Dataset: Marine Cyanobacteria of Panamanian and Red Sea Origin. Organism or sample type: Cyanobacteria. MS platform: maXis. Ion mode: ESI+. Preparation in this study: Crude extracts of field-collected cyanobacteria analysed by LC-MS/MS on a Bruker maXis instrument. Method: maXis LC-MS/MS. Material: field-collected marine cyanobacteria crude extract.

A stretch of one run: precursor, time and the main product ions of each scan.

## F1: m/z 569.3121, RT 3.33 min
Mass = 177.116,231.090,243.925,271.119,307.106,437.822,494.462,569.313
relative abundance = 0.07,0.08,0.07,0.05,0.06,0.07,0.08,1.00

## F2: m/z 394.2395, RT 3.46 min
Mass = 97.009,105.070,107.089,119.086,124.079,129.069,131.088,140.053,145.099,148.111,152.053,155.088,166.065,171.114,195.099,196.100,220.108,223.096,246.123,322.945,358.220,359.225,370.178,376.231,377.230,378.225,392.226,394.241
relative abundance = 0.12,0.09,0.07,0.08,0.07,0.13,0.11,0.16,0.11,0.09,0.18,0.07,0.08,0.07,0.11,0.07,0.10,0.13,0.07,0.07,0.26,0.07,0.12,0.99,0.25,0.16,0.35,1.00

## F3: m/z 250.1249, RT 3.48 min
Mass = 105.070,117.070,126.038,140.055,142.848,145.108,163.078,193.091,196.986,232.126,250.125
relative abundance = 0.11,0.05,0.07,0.05,0.07,0.06,0.07,0.05,0.08,0.06,1.00

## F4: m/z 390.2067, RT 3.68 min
Mass = 56.905,91.053,97.011,105.076,113.067,116.059,120.077,131.086,137.039,140.052,145.099,149.025,161.100,165.069,194.102,205.133,206.130,207.106,212.173,336.080,344.208,358.215,360.201,370.206,372.235,374.211,376.230,390.206
relative abundance = 0.12,0.10,0.12,0.10,0.13,0.10,0.10,0.13,0.14,0.20,0.10,0.29,0.10,0.11,0.12,0.38,0.44,0.12,0.10,0.10,0.10,0.58,0.15,0.17,0.10,0.21,1.00,0.37

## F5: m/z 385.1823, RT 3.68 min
Mass = 157.087,171.041,178.122,183.149,184.147,205.131,206.133,279.034,295.143,311.146,320.121,341.171,383.244
relative abundance = 0.06,0.07,0.22,0.09,0.11,1.00,0.09,0.07,0.05,0.08,0.07,0.06,0.08

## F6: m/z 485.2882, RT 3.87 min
Mass = 136.062,211.149,307.087,319.235,406.198,412.285,413.264,413.296,430.299,448.308,448.367,449.320,466.314,467.223,467.309,470.281,471.291,482.213,482.247,483.226
relative abundance = 0.38,0.52,0.46,0.36,0.28,0.63,0.41,0.48,1.00,0.78,0.43,0.50,0.81,0.28,0.51,0.73,0.31,0.27,0.36,0.40

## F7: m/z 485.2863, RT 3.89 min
Mass = 121.099,149.059,165.126,198.109,210.146,221.117,227.138,277.136,316.657,319.241,338.258,412.284,413.281,431.292,448.299,449.301,466.318,467.316,470.283,471.265,482.224,483.227,485.291
relative abundance = 0.58,0.23,0.30,0.28,0.33,0.35,0.55,0.33,0.34,0.66,0.41,0.53,0.31,0.26,1.00,0.44,0.31,0.35,0.38,0.27,0.45,0.41,0.45

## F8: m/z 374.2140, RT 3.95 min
Mass = 105.067,129.071,152.053,153.063,154.069,166.069,167.082,178.070,192.082,203.077,204.083,205.086,216.083,220.079,228.082,230.097,232.086,234.090,242.100,254.099,256.116,270.123,274.124,283.135,324.178,342.187,343.189,374.215
relative abundance = 0.03,0.03,0.07,0.05,0.03,0.13,0.03,0.10,0.03,0.06,0.05,0.04,0.07,0.12,0.04,0.05,0.03,0.03,0.04,0.03,0.05,0.03,0.03,0.04,0.04,0.05,0.03,1.00

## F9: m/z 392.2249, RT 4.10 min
Mass = 91.053,97.012,111.042,114.036,137.039,137.096,140.051,143.081,147.082,152.052,153.066,159.079,163.056,165.062,169.071,179.052,180.083,224.107,227.146,261.128,342.193,360.194,374.214,375.216,376.230,377.224,390.209,392.226
relative abundance = 0.03,0.03,0.03,0.02,0.02,0.02,0.04,0.02,0.02,0.02,0.02,0.02,0.02,0.02,0.02,0.02,0.02,0.03,0.02,0.03,0.02,0.06,0.17,0.04,0.05,0.02,0.05,1.00

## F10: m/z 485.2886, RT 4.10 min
Mass = 131.089,197.129,198.113,199.148,210.141,213.130,227.141,280.001,305.148,319.241,337.255,338.257,342.059,355.260,363.184,395.256,412.283,413.283,414.291,430.294,431.381,448.304,449.310,466.319,467.320,470.285,471.288,485.282
relative abundance = 0.23,0.17,0.20,0.13,0.15,0.14,0.25,0.14,0.17,0.21,0.42,0.18,0.13,0.17,0.14,0.21,1.00,0.25,0.15,0.52,0.14,0.62,0.26,0.37,0.23,0.29,0.14,0.60

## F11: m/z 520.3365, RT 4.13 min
Mass = 114.127,150.092,151.059,156.138,157.138,160.131,170.114,181.076,184.133,198.108,200.154,216.130,221.022,243.123,244.134,245.133,250.116,258.141,305.131,332.128,360.245,468.240,504.258,516.288,517.754,518.258,518.762,520.335
relative abundance = 0.25,0.25,0.08,0.08,0.07,0.08,0.07,0.13,0.11,0.09,0.08,0.07,0.08,0.10,0.88,0.28,0.12,0.11,0.09,0.08,0.16,0.09,0.09,0.08,0.14,0.10,0.07,1.00

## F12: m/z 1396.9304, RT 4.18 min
Mass = 285.183,337.252,337.655,394.273,412.231,412.285,413.287,414.286,430.294,431.299,432.300,432.660,448.305,449.307,450.311,466.316,467.084,467.319,468.322,469.316,931.626,932.627,932.747,933.629,934.648,935.624,950.618,1396.938
relative abundance = 0.01,0.03,0.01,0.01,0.01,0.34,0.10,0.01,0.65,0.20,0.05,0.01,0.56,0.12,0.03,1.00,0.01,0.34,0.04,0.01,0.82,0.47,0.02,0.15,0.03,0.02,0.01,0.06

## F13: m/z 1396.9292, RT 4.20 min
Mass = 159.117,412.283,413.282,430.294,431.300,432.300,434.313,448.306,449.309,450.306,466.315,467.320,467.392,468.325,522.233,560.243,931.624,932.626,933.631,934.627,935.649,953.599,1396.923
relative abundance = 0.03,0.28,0.15,0.60,0.31,0.05,0.04,0.60,0.27,0.03,1.00,0.34,0.03,0.10,0.03,0.05,0.67,0.47,0.20,0.04,0.05,0.03,0.14

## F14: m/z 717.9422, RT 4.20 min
Mass = 209.131,227.127,255.119,293.720,319.247,331.211,337.255,338.256,358.207,412.285,413.288,430.295,431.296,448.309,449.292,466.317,467.325,468.322,488.301,504.263,505.266,505.875,506.266,513.232,522.267,545.726,546.234,717.945
relative abundance = 0.06,0.08,0.06,0.07,0.07,0.07,0.36,0.15,0.07,0.59,0.20,0.26,0.11,0.11,0.11,0.25,0.12,0.08,0.10,1.00,0.22,0.08,0.17,0.08,0.14,0.09,0.08,0.38

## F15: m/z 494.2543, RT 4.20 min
Mass = 105.068,173.100,202.121,209.132,280.271,289.187,304.014,337.256,337.702,346.219,347.215,348.210,352.220,352.701,360.231,365.157,384.248,400.243,412.288,413.289,430.293,431.297,444.719,450.223,466.204,486.213,492.279,494.252
relative abundance = 0.12,0.12,0.17,0.12,0.09,0.07,0.07,0.09,0.08,0.11,0.08,0.10,0.07,0.07,0.07,0.11,0.07,0.10,0.23,0.11,0.20,0.08,0.07,0.09,0.10,0.06,0.18,1.00

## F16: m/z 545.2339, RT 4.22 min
Mass = 150.091,156.135,167.082,280.136,293.129,296.991,308.126,349.125,352.162,352.663,372.160,373.143,375.157,375.677,377.230,390.104,393.144,411.190,454.200,454.694,455.202,472.190,485.696,506.227,513.236,513.744,543.256,545.238
relative abundance = 0.49,0.09,0.07,0.09,0.10,0.07,0.14,0.07,0.09,0.09,0.07,0.09,0.11,0.10,0.07,0.07,0.07,0.09,0.07,0.10,0.07,0.08,0.07,0.07,0.19,0.14,0.07,1.00

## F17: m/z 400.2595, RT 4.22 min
Mass = 100.112,138.091,139.091,154.118,165.022,170.118,171.117,186.144,188.051,189.057,190.054,205.075,206.081,208.167,213.216,216.168,232.165,241.192,244.136,253.136,260.176,292.178,298.732,374.234,384.169,384.243,398.198,400.262
relative abundance = 0.23,0.07,0.03,0.14,0.03,0.29,0.03,0.04,0.44,0.05,0.08,0.06,0.06,0.04,0.05,0.04,0.03,0.13,0.04,0.04,0.04,0.05,0.03,0.03,0.05,0.06,0.05,1.00

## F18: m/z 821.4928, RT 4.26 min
Mass = 115.042,316.024,437.196,486.270,494.214,581.324,628.346,766.414,779.444,821.491
relative abundance = 0.06,0.06,0.06,0.06,0.05,0.05,0.05,0.06,0.03,1.00

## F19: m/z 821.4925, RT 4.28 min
Mass = 123.079,143.088,211.101,407.219,437.184,442.198,534.578,616.708,704.377,821.494
relative abundance = 0.07,0.07,0.06,0.04,0.04,0.04,0.06,0.06,0.06,1.00

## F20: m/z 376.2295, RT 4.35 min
Mass = 109.978,119.086,123.025,128.060,139.023,140.052,141.067,142.074,145.100,151.059,152.053,153.058,163.078,166.064,169.099,171.115,190.069,270.242,271.246,274.163,326.194,344.202,358.220,359.223,360.217,361.215,374.215,376.231
relative abundance = 0.02,0.02,0.02,0.02,0.03,0.04,0.02,0.03,0.03,0.02,0.02,0.02,0.02,0.02,0.03,0.02,0.03,0.12,0.02,0.06,0.03,0.04,1.00,0.23,0.12,0.02,0.11,0.42

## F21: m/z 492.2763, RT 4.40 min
Mass = 100.111,107.050,111.082,119.084,121.106,124.023,140.050,143.089,148.109,166.067,180.083,183.077,190.067,212.041,218.096,260.142,261.151,304.173,328.205,346.219,347.223,355.091,360.232,376.224,384.145,399.244,413.126,492.277
relative abundance = 0.05,0.05,0.06,0.07,0.05,0.05,0.12,0.05,0.06,0.05,0.06,0.05,0.05,0.06,0.08,0.11,0.09,0.07,0.07,0.42,0.17,0.06,0.05,0.07,0.05,0.05,0.07,1.00

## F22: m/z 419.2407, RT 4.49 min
Mass = 123.022,129.071,133.064,139.055,140.051,143.082,152.051,168.045,192.145,211.142,232.119,256.228,266.119,276.138,344.203,358.218,359.224,375.444,376.229,377.230,386.178,390.243,404.198,404.261,405.260,416.232,417.213,419.244
relative abundance = 0.04,0.04,0.06,0.07,0.06,0.05,0.05,0.07,0.04,0.05,0.04,0.04,0.05,0.04,0.05,0.31,0.09,0.04,1.00,0.05,0.04,0.07,0.07,0.47,0.06,0.04,0.08,0.07

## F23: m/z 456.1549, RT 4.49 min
Mass = 91.052,93.069,97.009,99.026,105.071,117.071,133.101,140.052,143.086,145.098,152.053,153.067,157.104,166.068,178.080,181.093,182.984,340.163,344.206,358.223,359.225,362.214,376.230,377.236,438.144,439.145,440.143,456.156
relative abundance = 0.09,0.06,0.09,0.05,0.09,0.08,0.05,0.09,0.09,0.05,0.12,0.06,0.06,0.06,0.05,0.05,0.06,0.06,0.07,0.27,0.08,0.06,1.00,0.19,0.20,0.06,0.17,0.32

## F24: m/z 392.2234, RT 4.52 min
Mass = 105.070,129.068,134.097,135.077,137.041,140.052,143.085,147.081,149.024,152.052,161.093,166.072,175.115,178.068,180.084,218.102,291.152,342.193,345.141,351.178,356.202,357.196,358.220,359.219,374.215,375.217,390.210,392.223
relative abundance = 0.15,0.09,0.08,0.08,0.19,0.13,0.10,0.08,0.09,0.10,0.10,0.17,0.12,0.08,0.13,0.09,0.08,0.18,0.08,0.09,0.12,0.11,0.50,0.15,0.45,0.10,0.26,1.00

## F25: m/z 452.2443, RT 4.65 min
Mass = 97.012,114.038,117.071,124.037,128.061,129.070,145.099,152.057,181.089,183.103,213.129,317.210,326.187,336.206,344.207,346.672,358.215,361.170,374.179,376.230,388.197,389.194,406.114,434.243,435.236,438.143,450.095,452.244
relative abundance = 0.10,0.07,0.11,0.08,0.09,0.08,0.09,0.09,0.07,0.08,0.07,0.07,0.11,0.07,0.14,0.11,0.31,0.07,0.07,1.00,0.14,0.11,0.07,0.10,0.10,0.44,0.07,0.16

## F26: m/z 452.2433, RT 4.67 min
Mass = 105.070,117.070,119.083,123.035,135.137,137.043,140.051,143.087,152.053,157.097,178.082,180.058,211.150,236.119,326.194,344.209,358.219,362.216,376.230,377.234,386.214,389.208,390.215,401.233,406.118,408.215,434.229,438.146
relative abundance = 0.11,0.16,0.07,0.06,0.07,0.07,0.08,0.09,0.11,0.07,0.06,0.10,0.06,0.06,0.14,0.15,0.57,0.11,1.00,0.11,0.07,0.08,0.06,0.10,0.08,0.08,0.08,0.47

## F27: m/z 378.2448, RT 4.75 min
Mass = 105.069,113.041,117.071,119.084,121.099,131.085,135.079,140.052,145.097,151.058,152.053,159.121,167.076,171.117,172.096,172.126,180.084,197.098,204.085,213.166,220.119,222.121,344.194,346.221,347.220,358.222,376.231,378.245
relative abundance = 0.06,0.04,0.06,0.04,0.02,0.04,0.03,0.05,0.02,0.03,0.03,0.03,0.02,0.03,0.02,0.03,0.02,0.02,0.02,0.02,0.03,0.02,0.02,0.05,0.02,0.02,0.10,1.00

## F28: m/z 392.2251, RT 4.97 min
Mass = 95.083,99.021,105.069,119.088,138.036,140.053,141.071,145.098,149.029,152.053,153.062,162.040,163.045,166.069,173.097,178.068,218.099,221.130,280.141,342.187,356.203,358.218,374.216,375.217,375.267,376.210,390.246,392.228
relative abundance = 0.07,0.09,0.12,0.08,0.11,0.10,0.08,0.08,0.10,0.24,0.07,0.08,0.08,0.13,0.07,0.15,0.06,0.10,0.07,0.19,0.28,0.14,0.47,0.15,0.07,0.07,1.00,0.61

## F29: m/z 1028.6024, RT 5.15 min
Mass = 529.169,646.356,1028.600
relative abundance = 0.04,0.03,1.00

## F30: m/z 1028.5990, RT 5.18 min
Mass = 1028.605
relative abundance = 1.00

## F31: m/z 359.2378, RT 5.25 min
Mass = 107.072,131.086,136.068,140.048,148.110,166.067,214.245,223.088,265.106,293.145,326.184,326.221,328.206,353.199,357.203,357.279,359.242
relative abundance = 0.03,0.03,0.08,0.04,0.06,0.06,0.04,0.05,0.04,0.03,0.03,0.04,0.05,0.03,0.07,0.03,1.00

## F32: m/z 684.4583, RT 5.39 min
Mass = 147.115,167.079,201.070,207.172,215.047,216.048,225.186,242.973,276.232,396.067,407.237,408.237,417.989,424.264,425.270,426.250,442.270,450.247,468.263,525.809,612.417,613.421,630.426,631.435,648.435,649.446,666.449,684.461
relative abundance = 0.10,0.09,0.18,0.12,0.06,0.07,0.08,0.07,0.20,0.06,0.21,0.08,0.06,0.36,0.09,0.12,0.14,0.11,0.08,0.07,0.06,0.06,0.17,0.07,0.18,0.10,0.08,1.00

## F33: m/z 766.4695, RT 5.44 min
Mass = 194.097,287.017,313.155,370.181,371.179,387.201,435.141,483.263,583.230,596.178,672.832,764.457,766.472
relative abundance = 0.05,0.04,0.04,0.04,0.05,0.03,0.05,0.07,0.05,0.05,0.05,0.06,1.00

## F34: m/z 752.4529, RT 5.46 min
Mass = 377.277,408.215,410.126,591.607,750.455,752.455
relative abundance = 0.06,0.05,0.07,0.08,0.05,1.00

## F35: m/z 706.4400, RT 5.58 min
Mass = 150.102,291.141,335.194,375.184,392.211,418.219,420.234,437.191,444.280,464.265,506.263,560.325,575.419,581.310,619.396,644.457,662.448,663.457,664.382,703.445,706.439
relative abundance = 0.08,0.05,0.06,0.10,0.09,0.06,0.06,0.06,0.06,0.06,0.10,0.07,0.06,0.08,0.06,0.06,0.22,0.13,0.08,0.07,1.00

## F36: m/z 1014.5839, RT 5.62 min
Mass = 223.070,630.343,639.398,706.464,937.979,1014.588
relative abundance = 0.04,0.04,0.03,0.02,0.03,1.00

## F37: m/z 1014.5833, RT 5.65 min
Mass = 413.483,522.773,706.444,927.053,1014.584
relative abundance = 0.05,0.06,0.05,0.04,1.00

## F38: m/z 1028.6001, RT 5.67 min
Mass = 219.106,370.173,493.232,540.354,644.335,645.332,653.423,653.465,849.290,1026.389,1026.862,1028.603
relative abundance = 0.02,0.02,0.02,0.02,0.02,0.02,0.02,0.02,0.02,0.02,0.02,1.00

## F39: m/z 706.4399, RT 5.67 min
Mass = 359.271,369.143,428.291,446.280,618.349,619.411,657.235,662.461,663.462,706.439
relative abundance = 0.07,0.07,0.04,0.07,0.07,0.08,0.09,0.18,0.05,1.00

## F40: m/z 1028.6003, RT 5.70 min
Mass = 287.137,1028.601
relative abundance = 0.02,1.00

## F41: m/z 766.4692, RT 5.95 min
Mass = 360.242,370.174,371.178,391.300,428.158,479.220,483.256,493.236,508.340,537.257,651.416,762.850,764.449,766.471
relative abundance = 0.02,0.05,0.02,0.02,0.03,0.04,0.02,0.02,0.03,0.03,0.02,0.03,0.09,1.00

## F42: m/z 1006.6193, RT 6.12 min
Mass = 134.096,135.099,212.165,213.169,219.112,247.179,257.185,275.179,291.172,332.198,333.199,353.244,354.244,385.269,386.272,493.281,494.284,546.354,547.359,622.359,623.363,660.443,716.457,717.468,877.542,878.546,879.549,1006.619
relative abundance = 0.70,0.06,1.00,0.13,0.13,0.12,0.10,0.11,0.31,0.32,0.12,0.51,0.11,0.91,0.21,0.19,0.10,0.57,0.29,0.47,0.18,0.06,0.14,0.06,0.64,0.29,0.12,0.13

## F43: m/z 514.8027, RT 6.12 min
Mass = 119.076,130.086,133.930,134.096,135.105,180.131,212.164,213.165,252.158,269.091,274.161,291.167,328.224,333.201,369.727,385.270,391.721,399.278,407.253,437.133,450.267,450.767,451.271,452.135,483.262,487.266,499.308,514.803
relative abundance = 0.07,0.08,0.10,1.00,0.08,0.07,0.07,0.10,0.13,0.11,0.08,0.10,0.08,0.08,0.07,0.21,0.07,0.08,0.15,0.08,0.74,0.62,0.39,0.10,0.10,0.07,0.09,0.20

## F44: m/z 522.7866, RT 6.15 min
Mass = 134.100,229.167,273.116,278.132,294.151,310.173,310.675,321.652,324.140,330.656,331.162,331.664,335.200,335.691,339.662,344.204,344.701,357.658,371.183,383.222,385.223,393.230,443.230,443.726,444.739,450.240,506.777,522.787
relative abundance = 0.04,0.04,0.04,0.04,0.05,0.09,0.05,0.07,0.04,0.22,0.09,0.05,0.07,0.04,0.07,0.08,0.04,0.05,0.04,0.04,0.03,0.04,0.09,0.08,0.05,0.04,0.06,1.00

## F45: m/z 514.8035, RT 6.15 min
Mass = 64.979,119.023,119.076,130.086,134.096,135.104,180.138,212.164,247.179,327.210,332.203,341.717,369.730,370.177,370.218,385.269,407.247,408.254,425.254,437.273,440.247,450.265,450.769,451.269,483.258,487.249,495.582,514.799
relative abundance = 0.06,0.06,0.09,0.09,1.00,0.11,0.07,0.21,0.06,0.06,0.08,0.06,0.10,0.07,0.07,0.09,0.09,0.11,0.07,0.10,0.07,0.81,0.48,0.19,0.10,0.07,0.06,0.22

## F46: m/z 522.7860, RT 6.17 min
Mass = 134.095,184.113,228.101,255.131,258.116,259.124,295.126,310.172,324.138,328.195,330.657,331.167,333.117,339.654,357.656,363.197,363.703,365.196,377.698,384.176,384.686,393.688,422.233,450.233,450.727,506.777,508.769,522.789
relative abundance = 0.06,0.04,0.05,0.04,0.03,0.06,0.04,0.04,0.06,0.04,0.18,0.04,0.05,0.05,0.04,0.04,0.04,0.04,0.04,0.04,0.08,0.04,0.04,0.04,0.06,0.06,0.04,1.00

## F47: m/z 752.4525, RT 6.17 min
Mass = 280.143,392.714,450.285,522.787,752.456
relative abundance = 0.05,0.08,0.08,0.13,1.00

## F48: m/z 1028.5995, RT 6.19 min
Mass = 291.210,360.235,361.237,522.787,653.419,1013.217,1028.605
relative abundance = 0.03,0.06,0.04,0.03,0.04,0.02,1.00

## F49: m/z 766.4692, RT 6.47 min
Mass = 152.050,172.149,240.118,287.242,313.153,319.239,337.177,370.182,438.191,448.325,469.239,479.226,483.281,494.250,551.260,609.393,611.759,637.384,651.420,724.343,764.458,766.470
relative abundance = 0.01,0.01,0.01,0.02,0.01,0.02,0.02,0.01,0.01,0.02,0.01,0.03,0.01,0.01,0.01,0.02,0.02,0.02,0.02,0.02,0.09,1.00

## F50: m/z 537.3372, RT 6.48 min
Mass = 214.118,249.046,287.144,392.231,417.172,425.220,537.338
relative abundance = 0.05,0.07,0.05,0.06,0.06,0.07,1.00

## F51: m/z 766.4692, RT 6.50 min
Mass = 298.239,313.147,355.182,370.171,371.188,375.200,389.284,391.293,392.237,432.326,469.236,476.312,477.300,479.222,483.259,484.274,493.233,494.248,505.314,565.982,636.366,751.277,763.443,764.455,764.566,766.471
relative abundance = 0.01,0.01,0.01,0.02,0.01,0.01,0.01,0.02,0.02,0.02,0.03,0.01,0.01,0.02,0.03,0.01,0.03,0.01,0.01,0.01,0.01,0.01,0.01,0.10,0.02,1.00
